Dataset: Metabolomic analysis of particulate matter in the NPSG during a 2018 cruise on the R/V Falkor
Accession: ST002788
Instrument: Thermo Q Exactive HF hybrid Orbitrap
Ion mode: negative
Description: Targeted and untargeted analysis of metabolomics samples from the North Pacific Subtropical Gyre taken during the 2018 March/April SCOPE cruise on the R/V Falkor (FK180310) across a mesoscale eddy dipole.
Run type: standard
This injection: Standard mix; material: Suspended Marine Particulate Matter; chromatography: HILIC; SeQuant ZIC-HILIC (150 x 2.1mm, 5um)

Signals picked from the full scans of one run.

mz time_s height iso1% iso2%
215.093 1230 1.0e5 - -
61.009 1231 1.3e5 - -
214.081 1232 1.6e5 - -
138.019 1232 1.3e5 - -
143.070 1233 1.4e5 - -
225.089 1233 1.3e5 - -
116.933 1233 1.3e5 - -
92.049 1234 1.1e5 - -
60.967 1235 3.2e5 - -
322.919 1235 1.5e5 - -
158.007 1235 1.0e5 - -
61.027 1236 2.7e5 - -
135.019 1236 1.5e5 - -
94.992 1236 1.5e5 - -
111.936 1237 2.2e5 - -
60.974 1238 1.7e5 - -
139.937 1239 1.7e5 - -
116.927 1239 1.5e5 - -
230.105 1239 1.4e5 - -
136.948 1239 1.3e5 - -
162.030 1239 1.1e5 - -
137.046 1240 1.6e5 - -
146.024 1240 1.2e5 - -
115.014 1240 1.1e5 - -
200.057 1240 9.8e4 - -
76.987 1240 1.1e5 - -
61.009 1241 1.9e5 - -
186.933 1242 4.7e5 - -
61.017 1242 4.3e5 - -
64.000 1242 1.4e5 - -
135.982 1242 1.1e5 - -
206.952 1243 1.5e5 - -
109.941 1244 5.2e5 - -
308.906 1244 1.0e5 - -
143.107 1245 2.5e5 - -
185.082 1245 1.6e5 - -
129.091 1246 1.4e5 - -
245.925 1246 1.1e5 - -
121.051 1248 7.1e5 - -
124.051 1248 5.0e5 - -
173.046 1248 3.0e5 - -
165.078 1248 1.5e5 - -
183.067 1248 1.2e5 - -
84.027 1248 1.2e5 - -
158.046 1249 1.4e5 - -
92.032 1249 1.4e5 - -
168.041 1249 1.3e5 - -
100.003 1249 1.2e5 - -
147.030 1249 1.1e5 - -
60.974 1251 2.0e5 - -
119.061 1251 1.4e5 - -
134.981 1251 6.2e5 - -
105.935 1252 1.0e5 - -
113.035 1255 2.6e5 - -
228.089 1255 2.2e5 - -
185.082 1255 1.4e5 - -
177.041 1255 1.2e5 - -
61.036 1256 1.8e5 - -
61.009 1257 1.6e5 - -
198.956 1258 2.1e5 - -
76.969 1258 1.1e5 - -
248.923 1259 1.7e5 - -
180.077 1259 1.1e5 - -
60.870 1260 5.8e5 - -
60.967 1260 4.7e5 - -
172.976 1260 4.6e5 - -
60.016 1260 2.2e5 - -
61.004 1260 2.0e5 - -
96.056 1260 1.9e5 - -
174.067 1260 1.7e5 - -
119.060 1260 1.2e5 - -
161.082 1260 1.2e5 - -
141.030 1260 1.2e5 - -
142.040 1260 1.0e5 - -
173.977 1261 1.6e5 - -
184.062 1261 1.6e5 - -
112.039 1261 1.2e5 - -
301.905 1261 1.0e5 - -
219.088 1262 1.2e5 - -
104.024 1262 1.5e5 - -
76.987 1262 1.4e5 - -
191.093 1262 1.4e5 - -
60.974 1262 1.2e5 - -
304.921 1263 2.9e5 - -
174.974 1263 1.7e5 - -
137.046 1263 1.6e5 - -
200.057 1263 1.3e5 - -
129.091 1263 1.1e5 - -
238.949 1265 6.6e5 23 24
114.985 1265 3.0e5 - -
142.962 1266 5.4e5 - -
305.921 1266 1.1e5 - -
135.067 1266 1.0e5 - -
278.941 1267 1.3e5 - -
158.035 1267 1.2e5 - -
222.915 1268 7.7e5 - -
60.967 1268 5.1e5 - -
259.920 1268 3.4e5 - -
61.027 1268 2.7e5 - -
370.893 1268 1.4e5 - -
